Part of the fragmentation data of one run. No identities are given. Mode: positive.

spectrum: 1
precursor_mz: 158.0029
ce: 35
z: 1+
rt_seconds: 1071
MZ: [107.077, 116.995]
ab: [30, 100]

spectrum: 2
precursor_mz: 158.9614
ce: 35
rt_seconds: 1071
MZ: [97.036, 107.091, 115.083, 117.061, 118.095, 129.045]
ab: [100, 16, 19, 54, 8, 8]

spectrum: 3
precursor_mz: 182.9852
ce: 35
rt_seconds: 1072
MZ: [139.034, 141.991]
ab: [4, 100]

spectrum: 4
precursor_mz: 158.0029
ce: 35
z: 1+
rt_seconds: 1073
MZ: [107.067, 117.044]
ab: [31, 100]

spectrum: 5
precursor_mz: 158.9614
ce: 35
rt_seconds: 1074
MZ: [97.060, 107.049, 115.008, 117.049, 118.043, 128.966]
ab: [100, 15, 17, 50, 7, 8]

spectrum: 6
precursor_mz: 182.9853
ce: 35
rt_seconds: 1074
MZ: [139.055, 142.015]
ab: [4, 100]

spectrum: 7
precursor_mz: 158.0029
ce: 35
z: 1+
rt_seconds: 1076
MZ: [107.068, 117.031]
ab: [29, 100]

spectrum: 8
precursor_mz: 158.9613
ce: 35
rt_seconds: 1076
MZ: [97.039, 107.046, 115.064, 117.028, 118.048, 129.018]
ab: [100, 10, 17, 40, 8, 7]

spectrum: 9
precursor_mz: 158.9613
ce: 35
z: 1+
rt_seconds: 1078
MZ: [97.043, 107.066, 115.087, 117.025, 118.033, 128.967]
ab: [100, 12, 18, 41, 8, 8]

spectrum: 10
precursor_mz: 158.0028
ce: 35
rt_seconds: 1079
MZ: [107.049, 117.047]
ab: [30, 100]

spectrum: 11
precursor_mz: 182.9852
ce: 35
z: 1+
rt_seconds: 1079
MZ: [139.070, 142.001]
ab: [6, 100]

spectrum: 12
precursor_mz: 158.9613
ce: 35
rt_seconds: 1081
MZ: [97.040, 100.998, 107.025, 114.959, 117.065, 118.069, 129.019]
ab: [100, 3, 7, 20, 24, 9, 7]

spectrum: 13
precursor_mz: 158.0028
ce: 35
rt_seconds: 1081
MZ: [107.080, 117.079]
ab: [29, 100]

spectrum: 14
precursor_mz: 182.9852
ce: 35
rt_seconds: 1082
MZ: [139.100, 141.985]
ab: [6, 100]

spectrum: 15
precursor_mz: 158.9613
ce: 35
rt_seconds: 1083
MZ: [97.090, 107.036, 115.007, 117.044, 118.015, 129.017]
ab: [100, 11, 19, 37, 7, 8]

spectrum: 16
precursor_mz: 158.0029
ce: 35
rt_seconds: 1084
MZ: [107.065, 117.079]
ab: [30, 100]

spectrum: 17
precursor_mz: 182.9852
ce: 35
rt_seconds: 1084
MZ: [139.090, 141.952]
ab: [4, 100]

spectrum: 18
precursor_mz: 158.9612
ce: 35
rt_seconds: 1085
MZ: [97.062, 101.046, 107.051, 114.936, 117.065, 118.012, 128.939]
ab: [100, 3, 11, 19, 40, 7, 7]

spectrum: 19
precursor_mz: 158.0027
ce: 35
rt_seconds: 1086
MZ: [107.046, 117.043]
ab: [28, 100]

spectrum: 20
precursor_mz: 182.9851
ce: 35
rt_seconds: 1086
MZ: [139.039, 141.996]
ab: [6, 100]

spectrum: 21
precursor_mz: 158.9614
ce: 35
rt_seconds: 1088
MZ: [97.043, 101.033, 107.054, 114.964, 117.039, 118.047, 129.066]
ab: [100, 3, 10, 19, 34, 8, 7]

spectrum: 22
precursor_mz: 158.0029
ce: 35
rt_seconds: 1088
MZ: [107.071, 117.062]
ab: [29, 100]

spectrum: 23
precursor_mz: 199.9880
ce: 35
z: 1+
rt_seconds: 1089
MZ: [158.998]
ab: [100]

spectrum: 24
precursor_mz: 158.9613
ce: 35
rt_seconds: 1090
MZ: [97.072, 107.012, 115.039, 117.075, 118.023, 129.014]
ab: [100, 15, 17, 54, 9, 7]

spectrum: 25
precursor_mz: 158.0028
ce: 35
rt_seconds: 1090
MZ: [107.066, 117.012]
ab: [28, 100]

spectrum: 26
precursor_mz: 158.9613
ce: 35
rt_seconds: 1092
MZ: [97.076, 107.067, 114.968, 117.079, 118.013, 129.110]
ab: [100, 15, 20, 56, 8, 7]

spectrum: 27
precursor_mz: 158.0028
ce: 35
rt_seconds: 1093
MZ: [107.076, 117.039]
ab: [30, 100]

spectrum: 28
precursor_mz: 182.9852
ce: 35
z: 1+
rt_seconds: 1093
MZ: [139.103, 141.996]
ab: [5, 100]

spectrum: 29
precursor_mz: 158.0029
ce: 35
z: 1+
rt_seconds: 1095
MZ: [107.060, 117.046]
ab: [30, 100]

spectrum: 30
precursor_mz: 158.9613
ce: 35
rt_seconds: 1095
MZ: [97.052, 107.057, 115.059, 117.019, 118.044, 128.975]
ab: [100, 11, 16, 36, 9, 6]

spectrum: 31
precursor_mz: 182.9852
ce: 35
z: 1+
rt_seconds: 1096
MZ: [139.118, 142.020]
ab: [4, 100]

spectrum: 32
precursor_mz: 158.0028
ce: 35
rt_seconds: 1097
MZ: [107.081, 117.038]
ab: [30, 100]

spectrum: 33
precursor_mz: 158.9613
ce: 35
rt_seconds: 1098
MZ: [97.063, 107.100, 115.137, 117.040, 118.088, 128.952]
ab: [100, 9, 16, 34, 8, 8]

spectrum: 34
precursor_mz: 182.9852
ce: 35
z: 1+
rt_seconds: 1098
MZ: [139.024, 141.951]
ab: [6, 100]

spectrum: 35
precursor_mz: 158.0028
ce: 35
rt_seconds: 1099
MZ: [107.071, 117.051]
ab: [29, 100]

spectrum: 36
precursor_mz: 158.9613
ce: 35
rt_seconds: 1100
MZ: [97.055, 107.050, 115.031, 117.038, 118.018, 129.042]
ab: [100, 9, 18, 30, 7, 7]

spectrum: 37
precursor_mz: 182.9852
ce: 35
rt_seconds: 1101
MZ: [139.046, 141.990]
ab: [5, 100]

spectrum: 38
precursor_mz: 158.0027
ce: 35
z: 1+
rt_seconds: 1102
MZ: [107.090, 117.015]
ab: [29, 100]

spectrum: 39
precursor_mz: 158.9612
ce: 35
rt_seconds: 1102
MZ: [97.051, 107.068, 114.969, 117.044, 118.030, 128.984]
ab: [100, 11, 19, 42, 9, 7]

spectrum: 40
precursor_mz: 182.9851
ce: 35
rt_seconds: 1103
MZ: [139.085, 142.032]
ab: [5, 100]

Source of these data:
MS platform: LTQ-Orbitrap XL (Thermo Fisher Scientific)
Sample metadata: blank or medium control
Study: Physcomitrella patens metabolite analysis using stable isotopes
